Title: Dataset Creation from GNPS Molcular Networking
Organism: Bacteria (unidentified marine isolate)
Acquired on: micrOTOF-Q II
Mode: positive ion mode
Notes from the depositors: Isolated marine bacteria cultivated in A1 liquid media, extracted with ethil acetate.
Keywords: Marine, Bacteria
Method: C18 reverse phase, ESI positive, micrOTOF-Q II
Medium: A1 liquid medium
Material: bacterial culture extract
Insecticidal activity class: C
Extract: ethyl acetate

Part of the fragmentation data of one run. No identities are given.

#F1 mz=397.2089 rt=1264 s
254.256 = 235
270.062 = 253
285.085 = 425
311.090 = 319
312.106 = 389
325.119 = 961
326.130 = 283
339.140 = 333
341.155 = 344
349.149 = 247
351.136 = 351
367.167 = 751
381.184 = 258
397.211 = 10000

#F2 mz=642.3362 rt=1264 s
132.107 = 807
265.154 = 687
282.187 = 767
300.191 = 10000
301.198 = 1486
366.093 = 1390
376.092 = 1670
394.117 = 887
413.277 = 2659
431.132 = 751
433.132 = 743
459.132 = 2069
572.216 = 1422
640.432 = 759

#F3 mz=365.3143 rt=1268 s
95.081 = 816
105.074 = 851
109.098 = 862
121.093 = 967
126.040 = 559
255.210 = 676
271.236 = 944
283.237 = 501
290.221 = 501
308.207 = 559
331.220 = 874
345.283 = 536
347.205 = 629
365.318 = 10000

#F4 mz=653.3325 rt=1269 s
300.189 = 10000
348.090 = 1396
366.110 = 1009
387.147 = 1108
394.104 = 3071
395.096 = 1442
413.272 = 2151
414.272 = 1464
431.131 = 1120
436.201 = 1020
459.126 = 3037
572.218 = 1697
642.858 = 975
651.370 = 1009

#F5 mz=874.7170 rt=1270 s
349.284 = 5591
365.323 = 3535
367.309 = 6934
368.298 = 8101
369.305 = 4988
385.313 = 5908
386.310 = 6934
438.357 = 5859
439.359 = 9082
443.302 = 3804
454.383 = 6958
455.396 = 3782
858.671 = 10000
859.690 = 7695

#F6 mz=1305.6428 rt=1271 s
130.049 = 136
300.192 = 243
383.340 = 493
435.253 = 137
567.387 = 130
871.398 = 138
872.404 = 408
888.544 = 217
891.487 = 126
1192.568 = 444
1193.586 = 352
1284.663 = 241
1285.653 = 445
1305.647 = 10000

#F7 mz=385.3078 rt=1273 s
95.083 = 2283
105.068 = 2998
113.096 = 1210
293.240 = 1448
295.250 = 1396
349.290 = 3442
350.284 = 2096
353.099 = 1788
365.318 = 10000
366.324 = 3662
367.299 = 8706
368.325 = 3391
369.263 = 1771
383.326 = 1176

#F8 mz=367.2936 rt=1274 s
105.064 = 3035
107.077 = 4285
119.085 = 5239
131.087 = 4106
268.154 = 3572
289.234 = 4644
306.274 = 7617
327.211 = 5356
349.285 = 7441
350.295 = 3274
353.201 = 3274
365.201 = 4404
365.321 = 10000
367.291 = 7559

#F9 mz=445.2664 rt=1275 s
109.063 = 657
119.114 = 696
271.147 = 2423
273.141 = 721
276.932 = 645
287.093 = 683
289.151 = 4253
324.142 = 721
413.308 = 748
427.217 = 721
428.278 = 1985
429.273 = 2152
443.308 = 10000
445.267 = 3777

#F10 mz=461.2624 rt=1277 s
91.054 = 1134
144.047 = 701
287.139 = 6167
305.151 = 3999
335.111 = 726
336.114 = 701
385.212 = 905
426.298 = 866
427.260 = 2815
428.270 = 981
442.283 = 790
446.287 = 828
459.338 = 6152
461.269 = 10000

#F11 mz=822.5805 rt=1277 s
341.134 = 1842
370.254 = 1547
379.238 = 2467
458.140 = 1382
459.869 = 1481
470.329 = 1349
477.272 = 2698
478.202 = 2566
495.268 = 1382
658.255 = 1644
670.198 = 1578
688.171 = 2139
806.542 = 2434
822.586 = 10000

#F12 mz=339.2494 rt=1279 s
91.047 = 889
105.068 = 585
130.067 = 548
136.116 = 511
256.202 = 560
276.746 = 524
281.160 = 2449
282.081 = 524
289.235 = 634
291.160 = 524
305.216 = 682
323.237 = 779
337.219 = 1693
339.249 = 10000

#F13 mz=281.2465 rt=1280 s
95.084 = 10000
106.113 = 1067
116.051 = 5200
139.071 = 3467
144.071 = 2000
245.872 = 800
265.203 = 7334
268.045 = 1466

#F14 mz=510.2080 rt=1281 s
95.049 = 6487
250.069 = 9053
339.262 = 6217
345.177 = 8651
348.134 = 6894
381.248 = 7296
409.311 = 7164
423.234 = 7296
423.316 = 6487
431.300 = 6624
439.327 = 6894
472.355 = 10000
508.227 = 9053
508.417 = 7164

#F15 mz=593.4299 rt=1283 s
98.055 = 479
152.034 = 479
297.226 = 603
323.247 = 497
339.250 = 683
355.251 = 1065
356.276 = 896
395.283 = 568
541.329 = 506
572.336 = 559
575.339 = 559
576.226 = 550
591.339 = 834
593.428 = 10000

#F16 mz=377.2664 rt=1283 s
91.052 = 2637
95.085 = 3071
106.067 = 2435
107.091 = 2783
109.103 = 2522
119.081 = 2203
299.241 = 4290
317.262 = 3508
327.228 = 3420
341.283 = 10000
342.282 = 2695
345.242 = 6143
358.311 = 8955
359.309 = 3884

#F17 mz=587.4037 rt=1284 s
270.032 = 4714
271.025 = 7998
290.170 = 3787
333.147 = 3713
371.237 = 4429
487.138 = 4358
502.388 = 4358
555.376 = 4143
570.387 = 4072
573.387 = 3857
584.449 = 3999
585.260 = 4644
585.386 = 10000
587.399 = 7856

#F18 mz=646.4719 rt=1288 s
117.088 = 637
133.086 = 960
270.047 = 799
304.251 = 806
345.229 = 591
402.172 = 584
459.272 = 1091
503.308 = 1168
562.352 = 645
629.450 = 6230
630.456 = 1981
643.435 = 753
644.471 = 591
646.473 = 10000

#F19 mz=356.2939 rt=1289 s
91.052 = 4453
97.108 = 4636
107.073 = 4817
119.087 = 4546
120.078 = 5273
270.034 = 5454
277.253 = 7452
293.206 = 6545
303.117 = 4453
337.226 = 7272
338.248 = 10000
339.319 = 5000
354.176 = 5180
354.303 = 5998

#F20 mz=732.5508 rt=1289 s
117.084 = 717
291.206 = 1260
311.067 = 1029
341.124 = 705
457.312 = 983
465.337 = 936
466.345 = 798
571.214 = 867
597.377 = 786
715.526 = 1630
717.510 = 1456
718.516 = 1017
729.376 = 798
732.544 = 10000

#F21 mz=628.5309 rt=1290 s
115.069 = 552
118.071 = 592
139.108 = 461
356.216 = 592
357.073 = 482
363.069 = 532
376.120 = 482
410.395 = 471
416.401 = 542
597.367 = 461
607.377 = 482
610.494 = 482
626.433 = 1073
628.526 = 10000

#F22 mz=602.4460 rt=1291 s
89.057 = 1219
284.179 = 1014
291.250 = 988
353.225 = 898
391.032 = 924
397.226 = 1053
453.338 = 1002
459.267 = 1694
460.268 = 873
585.419 = 10000
586.419 = 2529
587.430 = 1669
600.365 = 822
602.441 = 9526

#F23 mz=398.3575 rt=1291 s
105.067 = 1114
121.106 = 313
122.056 = 332
227.122 = 319
268.853 = 345
271.198 = 547
309.277 = 10000
310.292 = 1628
311.287 = 332
319.195 = 352
338.305 = 332
372.253 = 319
396.316 = 508
398.359 = 7539

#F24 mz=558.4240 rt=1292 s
131.046 = 2864
273.223 = 2974
294.234 = 4434
327.194 = 6597
371.226 = 6001
372.239 = 4324
392.307 = 2974
414.196 = 3027
427.369 = 3242
488.169 = 2864
541.395 = 8110
542.374 = 3838
556.333 = 3999
558.428 = 10000

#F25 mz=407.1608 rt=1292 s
94.059 = 2008
118.061 = 2201
227.119 = 2974
258.089 = 1969
270.045 = 3242
279.186 = 2201
281.245 = 2471
288.188 = 2162
349.158 = 2471
354.278 = 4248
370.268 = 2394
389.145 = 2162
393.252 = 2162
407.166 = 10000

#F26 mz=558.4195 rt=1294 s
325.116 = 1237
327.194 = 2406
328.206 = 1357
369.266 = 1237
371.215 = 1632
415.258 = 3264
416.247 = 1272
425.231 = 2268
497.360 = 1581
541.393 = 10000
542.383 = 3848
543.390 = 1632
556.344 = 2010
558.419 = 8438

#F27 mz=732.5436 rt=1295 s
117.090 = 541
291.212 = 1324
307.270 = 547
344.236 = 432
349.261 = 778
357.187 = 513
407.291 = 409
411.303 = 397
465.343 = 415
503.318 = 403
715.520 = 2310
716.533 = 1659
730.530 = 1031
732.538 = 10000

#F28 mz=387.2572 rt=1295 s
101.057 = 421
105.067 = 617
107.048 = 329
158.078 = 306
161.068 = 473
337.156 = 300
341.261 = 1015
342.137 = 363
342.271 = 334
355.114 = 317
368.321 = 513
369.256 = 10000
370.253 = 3242
372.221 = 340

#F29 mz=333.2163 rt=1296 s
91.044 = 537
105.072 = 379
107.086 = 328
111.005 = 272
143.100 = 278
151.141 = 272
192.056 = 347
271.215 = 253
285.081 = 265
287.135 = 335
315.188 = 246
318.262 = 246
331.207 = 752
333.214 = 10000

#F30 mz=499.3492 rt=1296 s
105.070 = 2751
130.040 = 1711
255.139 = 3254
271.140 = 1779
272.157 = 2080
291.042 = 3088
318.139 = 1711
356.268 = 2249
372.160 = 2214
415.260 = 1913
459.281 = 3623
462.331 = 1980
465.318 = 2717
497.355 = 10000
